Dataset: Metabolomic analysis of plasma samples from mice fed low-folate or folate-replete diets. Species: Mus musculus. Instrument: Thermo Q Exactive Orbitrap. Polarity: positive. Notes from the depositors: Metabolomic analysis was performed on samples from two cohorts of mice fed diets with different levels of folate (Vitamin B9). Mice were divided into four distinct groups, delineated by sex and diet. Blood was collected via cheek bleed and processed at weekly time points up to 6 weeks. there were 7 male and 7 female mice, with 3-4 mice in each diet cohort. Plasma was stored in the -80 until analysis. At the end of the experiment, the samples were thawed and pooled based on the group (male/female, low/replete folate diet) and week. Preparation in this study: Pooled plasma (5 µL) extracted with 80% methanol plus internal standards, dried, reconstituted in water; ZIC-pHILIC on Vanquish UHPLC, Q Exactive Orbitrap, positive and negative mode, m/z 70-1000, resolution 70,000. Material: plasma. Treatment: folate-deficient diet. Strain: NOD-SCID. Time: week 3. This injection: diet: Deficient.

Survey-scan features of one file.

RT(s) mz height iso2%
464 968.250 2.3e6 -
464 156.074 1.1e6 -
464 968.140 9.5e5 -
465 970.587 2.8e6 -
465 968.918 2.6e6 -
465 783.631 1.0e6 -
465 875.131 9.2e5 -
466 135.102 8.6e6 -
466 970.364 3.3e6 -
466 970.698 2.4e6 -
466 969.028 2.0e6 40
466 970.142 1.8e6 -
466 229.155 1.6e6 -
466 146.081 1.5e6 -
468 969.140 1.2e6 -
469 968.361 3.4e6 -
471 970.253 2.1e6 -
471 970.920 1.3e6 -
472 873.229 1.1e6 -
472 875.530 8.6e5 -
473 188.139 2.3e6 -
473 873.328 1.8e6 -
475 873.628 2.0e6 -
475 970.809 1.7e6 -
475 263.160 1.3e6 -
475 875.231 8.9e5 -
477 162.112 2.7e8 1
477 873.131 8.9e5 -
477 163.110 8.8e5 -
478 873.528 2.3e6 -
479 160.133 2.1e7 1
479 146.118 4.8e6 -
479 875.331 1.2e6 -
481 873.428 2.6e6 -
481 875.431 9.7e5 -
482 279.101 1.2e6 -
484 873.929 1.1e6 -
484 288.192 1.0e6 -
487 135.102 8.0e6 -
489 175.108 1.7e6 -
489 203.139 1.2e6 -
491 287.184 2.1e6 -
493 104.071 3.0e6 -
494 166.053 3.9e6 5
498 247.129 1.6e6 -
503 360.213 2.8e6 -
504 106.086 3.9e7 -
504 234.077 1.1e7 5
504 88.076 3.3e6 -
504 250.051 2.2e6 -
506 205.068 1.2e6 -
507 203.053 6.1e6 -
511 241.129 1.8e6 -
515 200.103 6.3e6 -
515 174.087 1.1e6 -
520 380.048 9.5e5 -
523 302.071 1.4e7 3
523 301.074 3.4e6 -
523 490.120 9.9e5 -
524 386.146 7.0e6 3
524 198.097 3.7e6 -
524 252.108 2.2e6 -
524 282.118 2.1e6 -
524 385.150 1.8e6 -
524 180.087 1.5e6 -
525 212.095 1.3e8 4
525 191.103 1.4e6 -
527 307.026 6.5e6 -
527 189.123 3.4e6 -
527 172.097 1.7e6 -
527 306.030 1.5e6 -
527 495.075 1.2e6 -
527 104.071 1.0e6 -
527 286.139 9.5e5 -
528 203.053 3.7e7 1
528 244.079 3.8e6 -
529 120.066 3.2e7 -
529 234.077 1.5e7 4
529 74.060 5.0e6 -
529 250.051 2.2e6 -
529 602.189 1.2e6 -
530 165.088 2.7e7 -
530 488.177 1.1e6 -
530 78.067 1.0e6 -
531 110.071 1.2e7 -
531 102.055 8.8e6 -
531 107.065 1.2e6 -
532 125.076 5.4e6 -
532 968.584 1.2e6 -
534 336.087 2.3e6 -
534 968.697 1.1e6 -
534 259.107 9.8e5 -
535 156.077 1.1e8 1
535 157.074 1.5e6 -
535 112.087 1.0e6 -
536 258.110 3.1e8 1
536 165.088 4.8e7 -
536 110.071 1.6e7 -
536 446.159 2.4e6 -
536 164.085 2.2e6 -
536 104.107 2.0e6 -
536 362.083 2.0e6 -
536 125.000 1.7e6 -
536 968.472 1.5e6 -
536 178.059 1.5e6 -
536 284.106 9.8e5 -
536 389.179 9.3e5 -
537 132.077 6.9e8 -
537 280.092 1.3e7 -
537 118.079 1.1e7 -
537 133.074 8.0e6 -
537 184.073 2.0e6 -
537 318.129 1.4e6 -
537 95.060 1.3e6 -
537 117.091 9.1e5 -
537 968.808 9.1e5 -
538 114.066 2.5e6 -
538 258.121 1.6e6 -
538 296.066 1.6e6 -
538 263.146 1.5e6 -
539 343.164 2.3e6 -
539 164.091 9.0e5 -
541 132.067 2.4e7 -
541 441.162 3.7e6 -
542 165.088 4.3e7 -
542 90.055 2.3e7 -
543 132.066 3.2e7 -
543 94.062 2.0e6 -
544 129.066 3.6e6 -
544 86.060 1.4e6 -
544 458.167 1.1e6 -
546 230.096 2.5e6 -
546 344.218 1.4e6 -
547 391.101 1.4e7 3
547 307.026 7.2e6 3
547 130.050 5.6e6 -
547 244.079 4.0e6 -
547 390.105 3.4e6 -
547 407.075 2.2e6 -
547 281.030 2.1e6 -
547 306.030 1.8e6 -
549 203.053 4.6e7 1
549 132.066 1.2e7 -
549 140.034 1.7e6 -
549 293.705 1.6e6 -
549 495.075 9.5e5 -
550 386.146 5.0e6 -
550 304.150 3.7e6 -
550 469.079 9.1e5 -
551 309.129 4.9e6 -
551 385.150 1.2e6 -
551 616.175 9.6e5 -
552 968.362 8.8e5 -
554 331.111 9.0e5 -
556 169.058 2.0e7 -
556 146.093 3.5e6 -
556 229.118 3.5e6 -
556 189.123 1.4e6 -
556 132.102 1.3e6 -
556 147.070 1.2e6 -
557 151.048 4.1e6 -
557 152.032 2.1e6 -
558 130.050 2.2e8 -
558 185.032 1.3e6 -
558 191.040 8.8e5 -
560 147.076 2.1e8 1
560 84.044 1.8e7 -
560 135.102 8.2e6 -
560 101.071 5.8e6 -
560 171.076 5.0e6 -
560 130.045 1.6e6 -
560 148.074 1.4e6 -
560 130.010 9.6e5 -
561 132.054 1.5e6 -
561 131.047 1.0e6 -
563 130.089 9.4e5 -
567 126.022 2.5e7 4
567 360.150 1.0e6 -
571 365.105 4.5e6 -
571 133.061 4.4e6 -
571 148.004 1.1e6 -
571 176.103 9.5e5 -
573 155.043 1.4e6 -
575 169.986 9.5e5 -
578 227.114 1.2e6 -
582 219.098 1.7e6 -
584 203.053 1.2e6 -
585 234.077 7.6e6 4
586 250.051 2.1e6 11
586 399.144 8.6e5 -
587 106.050 7.4e6 -
587 76.039 1.5e6 -
588 118.061 8.2e6 -
588 110.057 1.1e6 -
590 178.134 2.6e7 1
594 148.060 7.9e6 -
594 154.074 5.9e6 -
594 136.064 2.1e6 -
595 184.073 1.8e7 -
595 113.071 4.5e6 -
595 114.055 9.5e5 -
597 159.076 9.6e7 1
597 176.103 7.4e7 1
597 198.085 2.4e7 -
597 214.059 2.8e6 -
597 116.071 1.5e6 -
597 115.087 1.3e6 -
597 220.067 1.1e6 -
597 141.066 8.7e5 -
598 70.065 9.4e5 -
598 177.100 8.9e5 -
604 144.066 2.2e6 -
605 162.076 4.2e6 -
605 134.045 1.4e6 -
606 139.055 1.5e6 -
607 74.096 1.0e6 -
610 365.105 2.5e6 -
610 243.109 1.4e6 -
616 104.107 2.6e7 -
617 156.077 5.9e6 -
617 144.982 4.6e6 -
617 233.915 9.7e5 -
618 276.119 1.1e7 1
618 90.091 3.7e6 -
618 298.101 1.4e6 -
618 166.071 1.4e6 -
620 212.043 2.4e6 -
622 104.107 4.2e7 -
622 144.982 4.6e6 -
622 205.082 2.8e6 -
622 305.145 1.6e6 -
623 140.118 1.2e6 -
631 146.980 2.0e6 -
637 144.982 4.4e6 -
637 262.140 2.3e6 -
637 235.092 1.4e6 -
637 309.165 1.2e6 -
638 241.031 4.2e6 9
638 102.091 1.9e6 -
638 263.013 1.6e6 10
639 249.045 1.5e6 -
645 276.155 4.5e6 -
648 194.129 1.0e6 -
668 212.139 3.9e6 -
670 337.171 2.7e6 -
674 309.165 1.3e6 -
681 175.144 1.0e6 -
687 203.150 6.0e6 -
690 265.131 9.2e5 -
693 427.095 4.1e6 8
693 430.098 9.4e5 -
699 370.073 1.2e6 -
700 304.161 3.3e6 -
700 276.155 2.2e6 -
724 234.077 2.9e6 5
725 619.165 8.9e5 -
734 189.160 1.9e6 -
750 215.016 4.4e6 -
753 191.139 6.5e6 -
757 133.097 8.1e6 -
757 116.071 6.8e6 -
757 115.087 1.7e6 -
774 161.128 3.5e6 -
784 234.077 3.3e6 6
784 250.051 9.0e5 -
788 247.166 3.8e6 -
813 169.095 1.6e6 -
816 130.086 1.7e7 -
816 148.116 1.4e6 -
817 147.113 2.2e7 -
817 169.095 1.7e6 -
817 84.081 1.6e6 -
819 155.127 2.4e6 -
819 137.103 1.8e6 -
819 191.077 1.3e6 -
833 175.119 3.9e6 -
847 175.119 6.5e7 -
847 197.101 1.0e6 -
848 158.092 1.0e6 -
851 185.127 1.3e7 -
851 176.116 9.3e5 -
884 175.119 6.9e6 -
970 144.982 1.9e6 -
1014 214.091 1.9e6 -
1016 213.098 3.0e6 -
1024 146.980 9.2e5 -
1044 212.095 4.0e7 -
1053 250.051 2.4e6 -
1068 144.982 2.1e6 -
1072 128.947 9.9e5 -
1075 128.948 1.8e6 -
1075 128.957 1.6e6 -
1075 128.914 1.2e6 -
1077 252.928 3.2e6 -
1078 420.866 1.5e6 -
1079 128.953 2.9e8 1
1079 234.918 6.5e7 1
1079 274.910 6.1e7 2
1079 340.881 3.0e7 2
1079 168.946 2.1e7 1
1079 380.874 1.8e7 2
1079 446.846 1.2e7 3
1079 552.811 6.3e6 3
1079 318.900 6.2e6 -
1079 402.882 5.5e6 3
1079 314.902 3.8e6 -
1079 296.918 3.0e6 -
1079 508.846 2.9e6 -
1079 157.083 2.7e6 -
1079 358.892 2.7e6 -
1079 592.828 2.3e6 -
1079 570.846 2.2e6 -
1079 486.864 2.2e6 -
1079 464.882 2.1e6 -
1079 614.809 1.7e6 -
1079 654.828 1.6e6 -
1079 698.791 1.1e6 -
1079 212.936 1.0e6 -
1079 632.846 9.8e5 -
1080 486.838 7.2e6 6
1080 424.864 5.2e6 -
1080 208.938 4.9e6 -
1080 658.773 2.9e6 -
1080 530.829 2.5e6 -
1080 636.792 1.8e6 -
1080 676.809 1.4e6 -
1080 354.895 1.4e6 -
1080 548.865 1.2e6 -
1080 720.773 9.9e5 -
1080 738.810 9.9e5 -
1080 398.884 8.9e5 -
1081 592.802 2.6e6 -
1081 128.949 2.0e6 -
1081 764.736 1.0e6 -
1081 128.960 9.7e5 -
1082 212.033 3.3e6 -
1082 213.146 2.0e6 -
1083 166.975 1.2e6 -
1085 135.102 7.8e6 -
1086 128.993 9.7e5 -
1089 234.077 6.8e6 -
1089 73.065 1.0e6 -
1095 144.982 2.0e6 -
1096 144.927 3.1e6 -
1096 258.936 9.8e5 -
1098 112.980 1.1e6 -
1100 160.901 9.7e5 -
1104 144.928 5.5e6 -
1109 160.901 5.5e6 15
1112 176.875 3.7e6 -
1112 94.930 1.9e6 -
1113 250.051 1.0e7 -
1113 243.981 1.4e6 15
1135 144.982 1.8e6 -
1136 118.086 1.1e6 -
1139 128.953 2.9e6 -
1155 118.086 1.1e6 -
1161 95.060 1.0e6 -
1173 118.086 1.1e6 -
1180 118.086 1.2e6 -
1196 212.095 5.0e7 5
1196 234.077 7.3e6 -
1197 95.060 1.0e6 -
1198 118.086 1.2e6 -
